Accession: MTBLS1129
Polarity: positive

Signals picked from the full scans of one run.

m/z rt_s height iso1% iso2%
548.264 158 5.2e3 - -
451.260 158 8.2e3 39 -
496.223 158 6.5e3 - -
498.930 158 6.4e3 92 -
552.944 158 6.0e3 89 -
589.768 158 5.2e3 116 -
513.237 158 4.7e3 - -
351.701 158 1.2e4 - -
474.252 158 1.1e4 - -
418.718 158 1.1e4 56 -
555.277 158 1.1e4 - -
413.222 158 9.9e3 - -
589.274 158 8.9e3 - -
382.725 158 8.0e3 - -
509.965 158 6.7e3 84 -
382.978 158 6.2e3 - -
572.770 158 6.1e3 70 -
507.616 158 5.6e3 110 -
416.728 158 5.2e3 - -
456.848 158 4.8e3 - -
496.755 159 1.7e4 52 -
448.234 159 6.0e3 - -
780.384 159 5.3e3 146 -
265.153 159 5.2e3 - -
583.367 159 2.1e4 67 -
585.548 159 1.6e4 76 -
308.173 159 1.3e4 51 -
421.671 159 9.6e3 50 -
457.262 159 8.1e3 - -
480.723 159 5.6e3 - -
555.772 159 5.2e3 - -
606.297 159 5.0e3 - -
383.575 159 4.7e3 - -
389.248 159 2.1e4 64 -
494.774 159 1.7e4 - -
495.266 159 1.0e4 - -
457.006 159 5.4e3 75 -
388.253 160 1.8e4 - -
460.272 160 1.2e4 - -
804.386 160 8.0e3 46 -
